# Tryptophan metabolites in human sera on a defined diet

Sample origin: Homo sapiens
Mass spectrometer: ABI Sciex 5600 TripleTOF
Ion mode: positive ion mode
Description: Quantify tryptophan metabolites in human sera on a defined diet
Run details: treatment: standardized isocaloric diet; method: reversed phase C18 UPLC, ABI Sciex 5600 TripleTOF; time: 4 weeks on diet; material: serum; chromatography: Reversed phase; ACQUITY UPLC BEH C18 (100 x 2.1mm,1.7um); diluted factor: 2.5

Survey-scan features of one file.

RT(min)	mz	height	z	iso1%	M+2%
18.48	342.199	4.7e1	-	-	-
18.48	141.103	3.7e1	-	-	-
18.48	97.072	3.4e1	-	-	-
18.52	393.341	1.1e2	1	38	-
18.52	313.307	6.0e1	-	-	-
18.52	217.216	5.0e1	-	-	-
18.55	370.358	7.4e1	-	-	-
18.55	273.196	6.3e1	-	-	-
18.55	215.148	6.3e1	-	-	-
18.55	69.999	4.5e1	-	-	-
18.55	283.149	4.2e1	-	-	-
18.59	429.419	4.9e2	-	-	-
18.59	184.091	4.3e2	-	-	-
18.59	390.819	3.5e2	-	-	-
18.59	495.460	2.5e2	-	-	-
18.59	445.379	2.4e2	-	-	-
18.59	447.434	2.3e2	-	-	-
18.59	400.316	2.1e2	-	-	-
18.59	391.370	1.9e2	-	-	-
18.59	300.178	1.9e2	-	-	-
18.59	436.393	1.8e2	-	-	-
18.59	496.397	1.6e2	-	-	-
18.59	219.197	1.6e2	-	-	-
18.59	256.290	1.5e2	-	-	-
18.59	239.261	1.5e2	-	-	-
18.59	406.298	1.5e2	2	71	-
18.59	447.395	1.4e2	-	-	-
18.59	283.290	1.4e2	-	-	-
18.59	327.238	1.3e2	-	-	-
18.59	378.872	1.3e2	2	69	-
18.59	372.362	1.3e2	-	-	-
18.59	297.204	1.2e2	-	-	-
18.59	284.323	1.2e2	-	-	-
18.59	405.374	1.1e2	-	-	-
18.59	221.175	1.0e2	-	-	-
18.59	431.399	9.8e1	-	-	-
18.59	372.145	9.6e1	-	-	-
18.59	387.331	9.3e1	-	-	-
18.59	293.239	8.9e1	-	-	-
18.59	295.184	8.5e1	-	-	-
18.59	327.114	8.5e1	-	-	-
18.59	370.853	7.5e1	-	-	-
18.59	242.310	7.3e1	-	-	-
18.59	258.125	5.9e1	-	-	-
18.59	234.114	4.0e1	-	-	-
18.59	183.120	3.5e1	-	-	-
18.63	55.044	2.9e2	-	-	-
18.63	341.339	4.2e1	-	-	-
18.63	128.971	3.0e1	-	-	-
18.67	477.495	1.8e2	-	-	-
18.67	467.426	1.6e2	-	-	-
18.67	397.881	8.9e1	-	-	-
18.67	383.332	6.8e1	-	-	-
18.67	315.208	6.2e1	-	-	-
18.67	422.383	5.1e1	-	-	-
18.71	308.328	5.8e2	1	33	-
18.71	489.414	2.1e2	-	-	-
18.71	443.388	1.5e2	-	-	-
18.71	371.139	1.2e2	-	-	-
18.71	400.804	7.7e1	-	-	-
18.71	393.254	7.1e1	-	-	-
18.71	188.072	5.3e1	-	-	-
18.71	211.132	4.9e1	-	-	-
18.75	305.190	3.0e2	-	-	-
18.75	263.266	2.7e2	-	-	-
18.75	236.191	2.7e2	-	-	-
18.75	217.127	2.3e2	-	-	-
18.75	250.206	2.2e2	-	-	-
18.75	404.833	2.2e2	2	78	-
18.75	335.162	2.2e2	-	-	-
18.75	349.223	2.1e2	-	-	-
18.75	449.412	1.9e2	-	-	-
18.75	351.342	1.9e2	-	-	-
18.75	367.355	1.9e2	-	-	-
18.75	150.141	1.8e2	-	-	-
18.75	313.182	1.8e2	-	-	-
18.75	277.249	1.7e2	-	-	-
18.75	195.120	1.7e2	-	-	-
18.75	167.049	1.5e2	-	-	-
18.75	297.272	1.4e2	-	-	-
18.75	341.130	1.4e2	-	-	-
18.75	167.086	1.3e2	-	-	-
18.75	355.150	1.2e2	-	-	-
18.75	283.206	1.2e2	-	-	-
18.75	406.382	1.2e2	-	-	-
18.75	299.328	1.1e2	-	-	-
18.75	398.387	1.1e2	-	-	-
18.75	139.123	1.0e2	-	-	-
18.75	304.252	1.0e2	-	-	-
18.75	257.203	9.8e1	-	-	-
18.75	349.323	9.1e1	-	-	-
18.75	280.191	8.7e1	-	-	-
18.75	381.390	8.4e1	-	-	-
18.75	410.298	7.4e1	-	-	-
18.75	251.152	6.3e1	-	-	-
18.75	165.106	5.5e1	-	-	-
18.75	267.149	4.8e1	-	-	-
18.78	67.033	4.4e2	-	-	-
18.78	371.359	3.3e2	2	44	-
18.78	108.089	3.0e2	1	10	-
18.78	53.016	2.8e2	-	-	-
18.78	52.021	2.4e2	-	-	-
18.78	173.095	1.9e2	-	-	-
18.78	164.159	7.0e1	-	-	-
18.78	220.203	5.6e1	-	-	-
18.78	391.881	4.2e1	-	-	-
18.82	399.813	4.7e2	-	-	-
18.82	343.324	3.8e2	-	-	-
18.82	430.427	3.4e2	-	-	-
18.82	311.178	3.3e2	-	-	-
18.82	370.353	2.4e2	-	-	-
18.82	421.378	2.1e2	-	-	-
18.82	441.348	1.7e2	-	-	-
18.82	422.805	1.7e2	-	-	-
18.82	235.192	1.6e2	-	-	-
18.82	255.256	9.9e1	-	-	-
18.82	393.375	8.2e1	-	-	-
18.82	163.091	5.3e1	-	-	-
18.86	54.036	1.1e2	-	-	-
18.86	219.196	1.1e2	-	-	-
18.86	279.125	8.8e1	-	-	-
18.86	279.263	8.4e1	-	-	-
18.86	199.116	7.0e1	-	-	-
18.86	57.056	4.8e1	-	-	-
18.90	395.375	9.1e1	-	-	-
18.90	271.215	4.5e1	-	-	-
18.90	339.335	3.1e1	-	-	-
18.94	350.334	1.5e2	-	-	-
18.94	313.178	9.1e1	-	-	-
18.94	301.175	8.1e1	-	-	-
18.94	408.299	7.3e1	-	-	-
18.94	92.044	4.5e1	-	-	-
18.94	341.220	3.8e1	-	-	-
18.98	429.422	3.8e2	-	-	-
18.98	493.443	4.8e1	-	-	-
19.01	400.810	1.1e2	-	-	-
19.01	371.145	9.7e1	-	-	-
19.01	140.000	6.7e1	-	-	-
19.05	412.825	7.2e2	1	21	10
19.05	424.827	3.2e2	2	49	-
19.05	409.803	3.2e2	2	58	-
19.05	397.382	2.5e2	-	-	-
19.05	415.323	1.3e2	2	83	-
19.05	405.337	1.2e2	-	-	-
19.05	351.217	1.1e2	-	-	-
19.05	480.389	9.1e1	-	-	-
19.05	461.381	8.9e1	-	-	-
19.05	383.337	7.6e1	-	-	-
19.05	386.808	7.4e1	-	-	-
19.05	343.233	5.3e1	-	-	-
19.05	467.369	4.4e1	-	-	-
19.05	341.345	4.3e1	-	-	-
19.09	342.318	7.0e2	2	46	-
19.09	228.219	5.0e2	1	18	-
19.09	408.356	4.8e2	1	34	-
19.09	226.203	4.2e2	-	-	-
19.09	411.818	4.1e2	2	57	-
19.09	357.844	3.4e2	-	-	-
19.09	296.327	3.3e2	-	-	-
19.09	410.810	2.3e2	-	-	-
19.09	423.819	2.0e2	2	71	-
19.09	250.204	1.6e2	-	-	-
19.09	425.832	1.6e2	2	63	-
19.09	398.305	1.2e2	-	-	-
19.09	372.791	1.0e2	-	-	-
19.09	193.178	8.6e1	-	-	-
19.09	173.150	8.4e1	-	-	-
19.09	402.813	7.2e1	-	-	-
19.09	171.117	7.1e1	-	-	-
19.09	384.869	7.0e1	-	-	-
19.09	241.278	6.7e1	-	-	-
19.09	408.796	6.5e1	-	-	-
19.09	345.247	6.0e1	-	-	-
19.09	163.162	4.7e1	-	-	-
19.09	81.076	4.3e1	-	-	-
19.09	295.187	3.4e1	-	-	-
19.13	370.300	1.6e2	2	51	-
19.13	403.821	1.4e2	2	57	-
19.13	209.175	1.4e2	-	-	-
19.13	397.800	1.4e2	2	62	-
19.13	422.813	1.1e2	-	-	-
19.13	208.191	1.0e2	-	-	-
19.13	424.320	9.9e1	-	-	-
19.13	378.367	9.7e1	-	-	-
19.13	393.253	8.7e1	-	-	-
19.13	239.172	8.1e1	-	-	-
19.13	239.113	7.9e1	-	-	-
19.13	327.244	7.8e1	-	-	-
19.13	367.372	7.7e1	-	-	-
19.13	303.251	7.4e1	-	-	-
19.13	311.183	6.8e1	-	-	-
19.13	175.165	6.7e1	-	-	-
19.13	283.205	6.3e1	-	-	-
19.13	229.165	5.3e1	-	-	-
19.13	321.243	4.8e1	-	-	-
19.13	293.205	3.0e1	-	-	-
19.17	417.834	1.0e2	-	-	-
19.17	277.247	9.7e1	-	-	-
19.17	144.010	8.5e1	-	-	-
19.17	97.961	7.1e1	-	-	-
